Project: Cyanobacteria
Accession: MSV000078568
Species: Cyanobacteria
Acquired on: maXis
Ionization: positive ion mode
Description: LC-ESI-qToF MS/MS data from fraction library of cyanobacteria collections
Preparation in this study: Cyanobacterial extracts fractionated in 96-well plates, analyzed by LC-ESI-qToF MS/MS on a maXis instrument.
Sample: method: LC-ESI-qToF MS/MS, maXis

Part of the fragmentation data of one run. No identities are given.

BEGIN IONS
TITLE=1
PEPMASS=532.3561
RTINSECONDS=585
532.3569 100
530.3806 18
226.9555 15
310.2131 11
321.1754 11
266.8839 9
447.1982 9
242.9245 9
246.1646 9
376.2467 9
END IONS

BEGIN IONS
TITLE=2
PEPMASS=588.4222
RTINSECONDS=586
376.2456 100
588.4233 67
377.2469 27
378.2473 6
END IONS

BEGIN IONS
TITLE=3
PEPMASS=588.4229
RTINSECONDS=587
376.2451 100
588.4219 69
377.2474 28
378.2540 6
END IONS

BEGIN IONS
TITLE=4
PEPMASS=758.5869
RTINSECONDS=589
524.3945 100
758.5872 80
236.1508 78
522.3801 66
475.3802 64
456.3674 48
474.3812 42
756.5566 37
144.1028 34
317.2038 26
END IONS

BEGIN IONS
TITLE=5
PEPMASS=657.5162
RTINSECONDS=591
657.5191 100
446.3230 85
447.3304 16
236.1504 12
522.8351 10
471.0978 10
589.5404 9
655.4514 9
147.0400 9
245.1143 8
END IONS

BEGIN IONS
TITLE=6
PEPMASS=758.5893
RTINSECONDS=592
236.1504 100
524.3926 89
758.5958 65
474.3801 54
522.3795 42
498.3758 32
671.5186 29
506.3833 29
684.5467 29
523.3700 27
END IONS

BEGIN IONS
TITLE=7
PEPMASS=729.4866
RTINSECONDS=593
729.4922 100
524.8287 21
252.8748 16
726.4515 15
403.1867 13
653.3055 12
658.5048 12
658.5558 12
456.8435 11
147.1198 11
END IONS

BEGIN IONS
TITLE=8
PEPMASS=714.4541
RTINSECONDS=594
714.4548 100
475.2646 31
710.5952 20
711.5947 18
668.4472 9
712.6002 8
277.1060 8
226.9523 7
446.3429 5
476.2675 5
END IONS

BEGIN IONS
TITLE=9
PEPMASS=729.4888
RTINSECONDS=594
729.4907 100
226.9511 29
645.5063 19
158.9656 16
446.3451 12
323.1878 11
725.6039 11
505.3150 10
431.1710 10
692.4658 10
END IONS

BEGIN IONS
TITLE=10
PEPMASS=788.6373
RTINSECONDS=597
788.6360 100
524.3928 16
500.3925 15
786.6163 14
785.6097 9
784.6101 9
226.9525 7
525.3954 6
501.3990 6
482.3811 5
END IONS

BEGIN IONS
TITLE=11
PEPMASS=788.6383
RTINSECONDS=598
788.6388 100
786.6195 35
524.3974 25
500.3905 24
236.1490 19
784.5992 14
525.3959 10
785.6038 9
501.3984 9
482.3837 8
END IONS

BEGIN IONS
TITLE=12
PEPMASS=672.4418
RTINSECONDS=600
672.4455 100
461.2526 23
376.2462 21
226.9494 21
670.4627 15
507.4177 14
462.2596 12
648.4500 11
347.9098 11
668.4853 11
END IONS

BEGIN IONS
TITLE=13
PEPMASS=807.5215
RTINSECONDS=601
807.5236 100
723.5577 14
569.3345 12
226.9529 11
721.4432 10
761.4832 10
497.3058 9
611.3853 8
805.5034 7
722.4453 7
END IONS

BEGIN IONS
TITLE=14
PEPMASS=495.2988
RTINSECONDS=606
495.2988 100
226.9520 8
362.9266 2
492.5442 2
288.9166 2
453.7858 1
158.9622 1
294.9384 1
467.3282 1
493.5702 1
END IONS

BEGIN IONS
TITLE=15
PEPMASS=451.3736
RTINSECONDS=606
451.3771 100
413.2669 15
226.9476 8
184.8845 8
384.6673 7
151.0756 7
326.3397 7
375.1745 7
432.4768 7
228.2387 6
END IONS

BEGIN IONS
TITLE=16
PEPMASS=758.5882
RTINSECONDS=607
474.3748 100
671.5215 70
524.3902 66
758.5882 66
236.1497 59
522.3782 56
456.3689 54
672.5140 46
684.5656 37
523.3911 36
END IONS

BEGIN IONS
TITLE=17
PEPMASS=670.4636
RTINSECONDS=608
360.2485 100
670.4678 75
361.2570 35
158.1171 21
259.2115 17
584.3784 17
339.2760 15
181.1590 13
376.2528 13
333.2006 12
END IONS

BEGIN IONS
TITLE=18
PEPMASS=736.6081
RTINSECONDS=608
736.6078 100
733.5435 40
498.3841 28
446.3420 22
734.5477 21
226.9489 20
474.3768 19
236.1482 17
480.3627 17
286.1873 12
END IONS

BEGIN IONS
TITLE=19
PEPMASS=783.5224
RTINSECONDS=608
783.5192 100
524.4007 88
500.3940 69
697.5364 63
695.5065 61
236.1476 52
569.3312 39
698.5365 39
212.2239 38
506.3974 37
END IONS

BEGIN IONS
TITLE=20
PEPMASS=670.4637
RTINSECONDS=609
670.4664 100
360.2528 66
361.2556 27
158.1185 17
584.3860 14
338.2723 13
226.9538 12
585.3835 11
624.4229 10
652.4591 10
END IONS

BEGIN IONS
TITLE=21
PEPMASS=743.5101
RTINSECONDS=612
743.5098 100
532.3374 12
533.3406 5
741.4796 4
226.9529 3
439.3421 3
485.3464 3
631.3878 3
460.3922 3
472.9031 3
END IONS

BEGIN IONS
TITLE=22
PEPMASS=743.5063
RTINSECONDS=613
743.5093 100
532.3359 7
474.9417 4
740.5217 4
741.4990 3
226.9537 3
631.3887 3
632.3780 3
725.5228 3
739.4802 2
END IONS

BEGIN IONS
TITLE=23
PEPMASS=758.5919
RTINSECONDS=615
548.3378 100
474.3688 83
522.3791 79
236.1509 74
758.5994 74
456.3757 65
524.3954 42
685.5558 39
525.3974 38
498.3802 35
END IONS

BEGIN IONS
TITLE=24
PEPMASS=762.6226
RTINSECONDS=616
762.6261 100
760.6036 45
524.3953 44
474.3792 35
236.1516 24
759.5202 20
507.3931 19
760.5393 16
548.3310 15
522.3793 14
END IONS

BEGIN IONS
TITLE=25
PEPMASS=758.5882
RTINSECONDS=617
524.3962 100
474.3760 96
236.1509 85
522.3817 77
671.5187 64
758.5937 51
456.3595 39
548.3427 36
672.5322 36
446.3411 34
END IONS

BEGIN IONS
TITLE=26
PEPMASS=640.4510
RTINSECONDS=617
376.2486 100
640.4534 26
377.2465 24
226.9499 15
358.2287 11
174.9598 11
370.2301 9
329.2121 9
362.9213 9
464.2363 9
END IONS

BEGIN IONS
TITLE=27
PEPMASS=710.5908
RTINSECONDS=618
710.5927 100
446.3478 30
500.3945 16
158.9631 15
226.9547 13
236.1482 12
708.5630 10
707.5498 10
640.4465 9
442.8694 8
END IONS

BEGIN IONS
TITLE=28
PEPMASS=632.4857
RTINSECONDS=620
561.2831 100
562.2844 39
632.4767 32
563.2957 31
430.9136 31
362.9268 28
630.4622 27
226.9520 21
460.2244 18
533.2537 18
END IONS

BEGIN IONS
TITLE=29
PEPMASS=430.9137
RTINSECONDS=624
226.9503 100
158.9630 32
429.3768 21
429.3101 16
188.1105 15
184.8957 13
228.9666 12
182.8911 11
428.3759 10
109.0993 9
END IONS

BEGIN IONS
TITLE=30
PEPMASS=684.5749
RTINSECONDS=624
684.5736 100
446.3412 45
474.3767 28
475.3786 20
236.1432 18
447.3535 15
135.0045 13
253.8713 13
389.1219 13
629.4359 12
END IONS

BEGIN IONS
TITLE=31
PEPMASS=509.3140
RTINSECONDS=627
509.3161 100
200.9622 11
453.7976 9
489.7984 9
226.9569 9
355.1823 9
469.3188 8
109.1037 8
321.2474 8
184.8848 8
END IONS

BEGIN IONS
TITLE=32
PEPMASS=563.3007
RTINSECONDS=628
563.3032 100
226.9510 12
362.9277 12
535.2762 7
430.9097 6
435.2501 6
461.2328 4
436.2571 4
294.9352 4
536.3204 4
END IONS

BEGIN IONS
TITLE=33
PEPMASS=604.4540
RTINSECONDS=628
604.4537 100
226.9498 16
393.2652 14
601.4720 12
557.7766 8
392.2674 7
111.1404 7
234.1813 7
222.1172 7
250.2516 7
END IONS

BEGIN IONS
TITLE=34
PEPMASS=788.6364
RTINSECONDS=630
788.6374 100
524.3986 50
786.6182 50
236.1510 41
482.3943 28
500.3951 28
226.9491 26
158.9659 18
698.5591 15
785.6121 14
END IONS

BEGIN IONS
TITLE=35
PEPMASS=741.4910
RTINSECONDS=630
741.4906 100
474.3830 7
236.1524 7
738.6207 7
226.9545 6
391.2065 6
739.6697 5
499.3880 5
430.9159 5
737.6294 5
END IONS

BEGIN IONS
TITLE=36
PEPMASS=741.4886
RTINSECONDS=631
741.4943 100
226.9488 12
737.6021 8
738.4980 7
132.9894 7
737.6727 6
243.1462 6
460.4034 6
640.8563 6
738.6104 5
END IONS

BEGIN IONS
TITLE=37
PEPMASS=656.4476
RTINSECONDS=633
656.4495 100
360.2488 81
158.1188 35
361.2501 29
338.2670 22
319.1880 18
450.3207 16
140.1082 14
378.2702 14
169.7990 12
END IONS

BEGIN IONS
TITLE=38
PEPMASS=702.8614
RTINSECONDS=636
430.9140 100
226.9517 64
566.8890 38
376.2451 28
158.9625 28
362.9269 24
498.9007 21
432.9111 15
699.5862 14
398.2706 14
END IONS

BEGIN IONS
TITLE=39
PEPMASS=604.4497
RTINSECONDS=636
376.2467 100
604.4561 40
377.2500 29
226.9503 6
378.2535 5
END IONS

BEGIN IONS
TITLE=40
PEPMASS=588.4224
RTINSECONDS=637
588.4214 100
234.1807 14
184.8845 6
352.8932 5
226.9454 5
388.8503 5
376.2391 5
397.7583 5
500.4286 5
288.9296 4
END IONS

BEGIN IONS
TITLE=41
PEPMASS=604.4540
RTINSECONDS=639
376.2449 100
604.4523 75
377.2475 25
378.2495 5
END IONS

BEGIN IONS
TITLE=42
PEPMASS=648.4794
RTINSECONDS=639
648.4770 100
419.2754 18
376.2399 18
362.9245 17
234.1782 16
235.1268 15
226.9485 14
447.8960 14
646.4576 13
437.2862 13
END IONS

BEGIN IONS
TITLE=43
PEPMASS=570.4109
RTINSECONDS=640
570.4146 100
226.9524 17
430.9093 12
294.9399 12
158.9660 10
551.0962 8
105.0669 8
230.9289 7
275.1574 7
117.0734 6
END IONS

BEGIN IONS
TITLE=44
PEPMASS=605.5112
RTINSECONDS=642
605.5106 100
376.2487 20
377.2539 12
226.9539 9
603.4095 8
158.9625 7
263.1294 4
348.2734 4
376.2979 3
545.6392 3
END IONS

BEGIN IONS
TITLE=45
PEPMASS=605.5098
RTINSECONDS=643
605.5147 100
376.2463 24
603.4111 9
226.9505 9
404.9249 3
377.2493 3
308.3216 3
602.4862 3
570.8644 3
336.9331 3
END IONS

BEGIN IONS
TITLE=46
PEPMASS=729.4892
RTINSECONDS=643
729.4942 100
725.6076 20
685.4420 18
686.4506 15
645.5172 13
252.8769 12
726.6082 11
226.9516 11
320.8661 10
339.1827 9
END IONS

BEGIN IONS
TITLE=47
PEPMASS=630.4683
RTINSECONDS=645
376.2473 100
630.4733 33
362.9312 22
226.9503 21
377.2501 19
628.3915 10
234.1775 10
430.9155 9
158.9690 8
627.3870 7
END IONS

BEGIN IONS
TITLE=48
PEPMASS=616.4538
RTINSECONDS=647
360.2511 100
616.4556 70
361.2531 36
376.2448 36
279.1902 22
140.1034 18
346.7920 12
420.9035 11
330.0352 10
313.2649 10
END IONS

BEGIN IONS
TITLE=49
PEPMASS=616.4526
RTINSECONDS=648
616.4534 100
360.2495 94
279.1922 33
376.2444 22
158.1150 17
378.2574 16
140.1069 13
361.2526 13
180.1025 12
280.1968 9
END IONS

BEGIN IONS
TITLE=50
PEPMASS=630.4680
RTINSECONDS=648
376.2460 100
362.9262 37
158.9630 25
338.2671 22
226.9489 19
630.4672 19
430.9153 15
377.2487 15
628.4749 12
234.1810 11
END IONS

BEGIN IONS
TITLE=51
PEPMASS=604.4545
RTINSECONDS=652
376.2474 100
377.2495 29
604.4548 13
END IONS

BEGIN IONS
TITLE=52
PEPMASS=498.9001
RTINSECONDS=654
226.9517 100
495.5697 17
158.9625 15
496.5726 12
227.9550 11
211.1238 10
456.8431 10
430.9169 9
162.9450 9
211.0342 9
END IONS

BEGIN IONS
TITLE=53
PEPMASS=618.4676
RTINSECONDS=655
376.2451 100
618.4727 52
377.2466 21
616.4510 20
360.2545 16
392.2260 16
226.9473 14
148.0526 10
557.4551 10
564.5451 10
END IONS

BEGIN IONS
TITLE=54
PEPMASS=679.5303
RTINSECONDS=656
422.2872 100
679.5318 25
423.2898 23
424.2935 10
676.5013 10
242.9297 9
675.5034 9
158.1149 8
362.2585 8
140.1075 8
END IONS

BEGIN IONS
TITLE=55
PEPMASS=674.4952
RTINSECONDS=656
674.4949 100
360.2498 56
422.2853 22
361.2535 12
158.1156 12
338.2676 10
140.1065 7
378.2594 7
337.2340 6
423.2908 6
END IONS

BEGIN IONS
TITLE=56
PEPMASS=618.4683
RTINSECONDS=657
376.2428 100
618.4682 32
377.2496 26
378.2491 9
174.1096 8
615.4793 6
226.9548 5
286.1793 5
584.3528 5
614.3955 5
END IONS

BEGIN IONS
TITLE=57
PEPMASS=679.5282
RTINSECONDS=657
422.2851 100
423.2855 46
361.2445 25
675.4966 23
676.5038 21
424.2912 19
420.2411 12
338.2662 12
679.5269 12
446.3401 11
END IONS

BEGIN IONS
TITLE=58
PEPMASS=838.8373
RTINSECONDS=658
226.9516 100
702.8697 28
749.5728 24
566.8889 22
362.9275 20
836.6401 18
158.9686 16
430.9113 14
750.5781 13
498.8983 11
END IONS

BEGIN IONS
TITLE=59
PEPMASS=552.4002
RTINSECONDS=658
552.4026 100
550.6276 30
360.2527 11
550.5532 10
361.2567 9
163.1483 8
142.9418 8
485.3524 7
200.9512 7
521.1772 7
END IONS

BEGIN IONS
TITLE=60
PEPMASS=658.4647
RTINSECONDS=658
658.4656 100
360.2516 54
376.2446 32
361.2583 30
656.4485 29
378.2614 19
140.1067 17
158.1173 16
180.1008 16
338.2691 15
END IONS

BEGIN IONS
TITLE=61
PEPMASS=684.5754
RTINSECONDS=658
684.5795 100
236.1476 52
446.3470 37
682.6256 26
474.3774 23
681.6219 22
338.2690 20
618.4924 20
158.9611 18
249.2288 17
END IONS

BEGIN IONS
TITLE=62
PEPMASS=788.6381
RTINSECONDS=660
788.6453 100
474.3795 34
236.1449 25
786.6163 20
524.3960 20
158.9687 19
456.3617 18
525.3998 16
550.4262 14
500.3949 14
END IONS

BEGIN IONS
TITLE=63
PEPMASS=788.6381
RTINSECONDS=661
788.6389 100
474.3792 43
226.9506 36
236.1467 26
500.3947 25
475.3865 25
456.3900 23
786.6174 18
785.6015 15
524.3915 14
END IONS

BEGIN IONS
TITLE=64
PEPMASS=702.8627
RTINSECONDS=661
226.9516 100
430.9126 63
362.9275 60
158.9644 48
619.5007 28
498.8994 20
699.5934 18
294.9340 14
422.2874 13
566.9011 13
END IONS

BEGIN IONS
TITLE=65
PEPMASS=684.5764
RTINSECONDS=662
684.5737 100
226.9480 33
474.3715 27
681.4305 27
430.9134 22
378.2453 21
619.4722 19
301.1819 19
360.2379 19
617.4561 19
END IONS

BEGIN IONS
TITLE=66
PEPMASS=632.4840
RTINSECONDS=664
376.2443 100
632.4822 87
362.9255 55
430.9109 50
226.9474 46
630.4658 25
498.8985 20
377.2469 17
158.9605 16
234.1829 10
END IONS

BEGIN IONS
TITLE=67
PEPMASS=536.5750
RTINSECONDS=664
536.5748 100
284.2890 21
338.8240 12
309.8232 9
534.3030 9
200.9499 9
226.9560 9
533.5259 9
534.4846 8
256.2611 8
END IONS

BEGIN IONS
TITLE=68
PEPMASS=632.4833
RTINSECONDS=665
632.4819 100
376.2433 80
362.9236 64
430.9101 64
226.9493 63
377.2478 43
630.4673 31
294.9359 21
158.9617 20
566.8798 16
END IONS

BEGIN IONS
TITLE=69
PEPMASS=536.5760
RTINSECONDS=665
536.5724 100
284.2918 24
453.7730 21
323.0168 14
467.2780 12
325.9207 12
142.9391 11
471.3872 11
475.3625 11
533.3304 11
END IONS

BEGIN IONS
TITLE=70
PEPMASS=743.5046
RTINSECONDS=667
743.5012 100
226.9520 20
469.2684 11
659.5146 10
430.9046 10
470.2798 9
158.9637 8
741.4846 8
279.1952 8
164.9239 8
END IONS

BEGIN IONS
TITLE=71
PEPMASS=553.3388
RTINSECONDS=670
497.2788 100
498.2791 28
499.2900 13
550.6075 7
441.2123 6
551.6356 5
385.1642 5
553.3347 5
497.4099 4
END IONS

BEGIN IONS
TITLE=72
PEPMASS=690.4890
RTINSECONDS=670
434.2502 100
690.4927 28
687.4467 20
374.2285 13
435.2567 12
154.0800 11
686.4432 10
360.2510 8
556.8586 8
687.5716 8
END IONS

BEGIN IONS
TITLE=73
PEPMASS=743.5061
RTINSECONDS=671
743.5062 100
226.9553 2
725.4981 2
659.5190 1
741.4859 1
740.6048 1
391.2455 1
362.9166 1
741.5778 1
472.8969 1
END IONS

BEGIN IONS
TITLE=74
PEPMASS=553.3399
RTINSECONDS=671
497.2792 100
498.2829 45
441.2170 10
499.2842 9
442.2194 6
553.3412 4
END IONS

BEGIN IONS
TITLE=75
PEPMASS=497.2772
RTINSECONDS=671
494.5619 100
226.9507 75
495.5695 48
158.9608 25
497.2821 17
362.9247 14
227.9489 9
294.9354 6
159.9605 6
313.8029 6
END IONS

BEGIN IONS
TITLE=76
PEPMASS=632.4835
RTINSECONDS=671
632.4850 100
226.9513 80
430.9135 59
234.1815 33
362.9246 27
376.2429 24
158.9643 17
498.8975 13
377.2478 11
587.0476 8
END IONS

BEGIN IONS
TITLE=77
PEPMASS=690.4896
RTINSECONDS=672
434.2510 100
374.2284 60
690.4976 49
435.2562 29
420.8944 17
375.2321 16
331.2432 16
330.2392 14
687.5148 14
688.5656 13
END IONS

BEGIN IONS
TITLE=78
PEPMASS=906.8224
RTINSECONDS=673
226.9514 100
430.9227 28
362.9269 27
770.8521 27
702.8668 20
368.3478 16
836.6226 15
498.8939 15
634.8688 14
181.0448 12
END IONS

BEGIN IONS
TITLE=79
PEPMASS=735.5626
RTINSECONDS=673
735.5580 100
226.9498 27
430.9113 24
524.3766 20
645.4987 13
525.3672 13
362.9287 12
733.5735 10
647.5084 8
431.9141 7
END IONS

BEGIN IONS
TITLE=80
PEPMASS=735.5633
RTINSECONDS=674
524.3701 100
735.5637 85
525.3746 50
226.9506 41
430.9095 14
732.5735 10
526.3688 8
474.3822 8
472.3694 8
733.5912 7
END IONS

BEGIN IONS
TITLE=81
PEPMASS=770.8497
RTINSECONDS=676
226.9500 100
158.9622 45
430.9163 28
566.8881 28
498.8996 23
634.8738 19
685.5397 18
362.9246 17
363.9295 16
246.1878 16
END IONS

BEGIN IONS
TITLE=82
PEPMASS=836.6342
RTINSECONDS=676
226.9497 100
158.9646 41
836.6323 35
566.8898 34
498.8914 30
702.8614 23
770.8399 22
430.9186 21
749.5671 20
634.8747 15
END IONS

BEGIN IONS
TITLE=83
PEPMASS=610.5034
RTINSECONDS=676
212.2007 100
142.1208 18
156.1395 15
100.0762 13
607.5972 13
520.5713 12
608.3763 11
142.9390 11
128.1064 10
388.8590 9
END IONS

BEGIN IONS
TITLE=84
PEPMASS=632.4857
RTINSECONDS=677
632.4839 100
234.1809 10
226.9497 7
362.9226 5
430.9126 5
376.2423 3
158.9641 3
421.2901 2
498.8984 2
422.2916 2
END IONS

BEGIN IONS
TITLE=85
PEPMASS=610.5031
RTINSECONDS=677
212.1978 100
608.6660 14
252.8736 13
213.2023 12
569.3658 11
610.5023 11
320.8567 10
158.1157 9
283.2592 9
200.9531 8
END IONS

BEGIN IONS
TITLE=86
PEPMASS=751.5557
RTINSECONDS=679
751.5584 100
540.3636 69
226.9515 14
749.5333 13
376.2356 12
234.1807 12
362.9283 12
512.3895 11
749.4838 11
541.3697 10
END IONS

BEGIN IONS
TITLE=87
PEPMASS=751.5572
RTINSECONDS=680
751.5569 100
540.3657 91
541.3698 29
158.9670 17
226.9515 14
362.9224 12
747.6914 11
747.5944 10
748.6243 9
469.3184 9
END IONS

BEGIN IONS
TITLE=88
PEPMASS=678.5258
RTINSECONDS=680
422.2876 100
678.5342 52
423.2922 34
675.5542 14
226.9469 13
424.2853 11
224.1291 11
158.9607 10
477.3900 9
587.9596 9
END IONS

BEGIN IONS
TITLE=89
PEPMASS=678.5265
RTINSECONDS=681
422.3525 100
423.3542 22
226.9849 14
424.3620 9
676.5632 8
663.5579 8
376.3029 7
615.5928 6
678.5335 6
146.1391 6
END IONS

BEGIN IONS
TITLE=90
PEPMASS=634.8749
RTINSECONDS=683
226.9861 100
430.9792 93
362.9816 77
376.3033 56
632.5809 50
158.9892 35
498.9783 30
377.3032 27
566.9730 23
431.9804 21
END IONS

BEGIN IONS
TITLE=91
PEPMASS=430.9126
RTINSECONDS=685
226.9496 100
158.9634 16
227.9519 13
165.0920 10
362.9214 10
429.3686 9
187.1184 9
159.9755 7
429.3029 7
228.9563 6
END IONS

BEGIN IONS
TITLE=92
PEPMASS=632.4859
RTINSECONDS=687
376.2478 100
632.4886 37
377.2505 29
END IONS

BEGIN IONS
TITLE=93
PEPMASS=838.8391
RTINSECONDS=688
226.9509 100
566.8923 26
702.8640 22
634.8799 18
158.9647 17
430.9148 17
498.8997 13
836.6396 13
750.5744 13
362.9349 12
END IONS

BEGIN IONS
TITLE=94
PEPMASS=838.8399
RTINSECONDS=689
226.9520 100
566.8868 49
702.8612 39
158.9651 35
498.8985 31
430.9095 31
362.9223 23
770.8418 21
526.4035 17
749.5632 17
END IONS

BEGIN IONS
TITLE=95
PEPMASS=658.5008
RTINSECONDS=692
376.2434 100
658.4983 76
377.2451 31
360.2517 7
656.4794 6
252.8741 6
226.9532 5
378.2501 5
158.1153 5
338.2699 4
END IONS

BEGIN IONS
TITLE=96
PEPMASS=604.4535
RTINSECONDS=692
604.4512 100
234.1833 22
376.2428 12
393.2540 11
158.9664 10
601.5150 9
226.9446 8
430.9190 7
602.5146 7
566.8814 7
END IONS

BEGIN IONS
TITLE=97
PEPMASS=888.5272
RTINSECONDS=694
535.2671 100
536.2679 40
226.9523 20
158.9620 17
888.5261 15
354.2625 14
537.2776 13
336.2519 11
430.9091 7
533.9601 7
END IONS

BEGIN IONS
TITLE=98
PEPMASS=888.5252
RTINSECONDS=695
535.2689 100
536.2713 41
226.9507 16
888.5167 15
174.1124 10
535.3325 6
538.2955 6
354.2631 6
156.0998 6
537.2830 5
END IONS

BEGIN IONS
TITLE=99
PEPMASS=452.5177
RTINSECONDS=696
452.5194 100
187.0317 8
226.9482 5
449.3597 4
250.9244 3
365.8456 3
371.1601 3
385.2455 3
450.3660 3
250.9528 3
END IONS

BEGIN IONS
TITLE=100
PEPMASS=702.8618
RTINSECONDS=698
430.9108 100
226.9505 37
362.9245 30
566.8884 29
498.8977 27
158.9638 20
632.4850 19
490.3835 18
376.2378 18
294.9409 14
END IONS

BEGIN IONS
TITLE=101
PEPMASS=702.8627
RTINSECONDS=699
376.2434 100
226.9522 76
430.9110 73
158.9638 53
362.9221 36
632.4814 32
566.8900 29
633.4988 28
320.2156 23
619.4847 22
END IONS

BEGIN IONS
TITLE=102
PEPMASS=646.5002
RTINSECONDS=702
646.4995 100
376.2432 83
392.2188 43
354.2631 36
377.2450 28
355.2630 12
362.9243 11
393.2212 11
644.4811 9
226.9507 9
END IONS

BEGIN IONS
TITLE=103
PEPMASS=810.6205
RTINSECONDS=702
810.6124 100
723.5492 63
724.5530 50
736.5668 30
236.1482 27
808.5349 27
808.6017 24
362.9256 24
355.2555 23
807.5474 22
END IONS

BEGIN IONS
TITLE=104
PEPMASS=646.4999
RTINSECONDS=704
376.2447 100
377.2498 38
646.4977 35
226.9529 13
643.5735 12
294.2772 9
643.4123 9
430.9262 8
207.0941 8
270.9641 8
END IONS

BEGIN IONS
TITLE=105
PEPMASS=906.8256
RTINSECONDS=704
226.9527 100
362.9254 45
376.2448 25
430.9130 25
566.8931 19
377.2462 14
498.9019 13
770.8553 13
336.9303 13
557.2477 13
END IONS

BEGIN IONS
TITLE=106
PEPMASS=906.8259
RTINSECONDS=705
226.9521 100
430.9181 48
362.9236 37
634.8799 34
566.8898 23
903.5637 23
770.8530 22
376.2471 20
158.9660 18
702.8664 18
END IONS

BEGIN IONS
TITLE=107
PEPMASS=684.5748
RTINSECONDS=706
684.5834 100
446.3535 64
474.3777 30
226.9542 29
456.3691 22
354.2675 21
448.3559 20
355.0757 18
236.1521 18
360.2566 17
END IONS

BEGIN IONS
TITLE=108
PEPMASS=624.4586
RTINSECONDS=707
624.4567 100
360.2480 61
361.2521 17
158.1162 16
338.2652 10
140.1061 7
141.1093 4
226.9485 4
378.2564 4
339.2758 3
END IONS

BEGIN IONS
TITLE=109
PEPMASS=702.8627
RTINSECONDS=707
226.9497 100
376.2432 94
430.9140 66
362.9223 55
158.9613 54
498.8989 48
566.8798 29
377.2422 21
227.9478 15
363.9258 14
END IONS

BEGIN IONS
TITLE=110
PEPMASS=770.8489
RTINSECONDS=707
226.9510 100
430.9118 39
158.9623 35
362.9267 35
566.8879 32
498.8956 28
294.9331 15
108.0453 14
376.2448 14
377.2511 14
END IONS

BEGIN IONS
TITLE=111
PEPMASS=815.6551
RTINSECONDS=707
815.6581 100
226.9483 56
236.1449 34
550.4022 33
813.6521 31
528.4227 27
501.3972 25
522.3723 24
513.2182 19
812.6281 18
END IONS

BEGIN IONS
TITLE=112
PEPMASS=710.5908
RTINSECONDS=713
710.5957 100
446.3492 26
236.1524 25
226.9521 22
707.5671 16
708.6176 15
707.1280 14
708.5632 12
500.3974 10
362.9292 9
END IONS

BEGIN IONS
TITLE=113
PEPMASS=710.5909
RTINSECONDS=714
710.5908 100
446.3436 18
226.9505 14
500.3957 13
708.1310 10
706.5643 9
362.9321 8
294.9401 8
708.4883 7
236.1446 7
END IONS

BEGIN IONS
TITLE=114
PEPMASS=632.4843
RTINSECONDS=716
376.2445 100
226.9509 60
362.9228 44
430.9078 39
377.2481 36
632.4821 27
158.9635 18
234.1826 15
498.9002 12
629.3848 8
END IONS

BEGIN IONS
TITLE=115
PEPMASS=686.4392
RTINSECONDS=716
686.4400 100
684.5791 77
226.9492 53
446.3398 42
144.1025 33
456.3561 24
475.3788 22
217.1195 22
474.3735 21
683.7181 18
END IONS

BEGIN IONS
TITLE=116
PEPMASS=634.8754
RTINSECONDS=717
376.2419 100
430.9088 52
226.9502 51
158.9634 45
362.9243 38
377.2441 30
431.9118 14
632.4811 14
90.9766 11
498.8915 11
END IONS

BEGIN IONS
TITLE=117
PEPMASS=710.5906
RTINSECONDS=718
710.5881 100
236.1464 37
446.3451 33
495.2635 20
226.9471 17
474.3806 12
500.3923 12
275.2216 12
472.3566 11
708.5089 11
END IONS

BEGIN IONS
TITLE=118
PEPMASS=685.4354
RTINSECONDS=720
685.4340 100
684.5728 2
END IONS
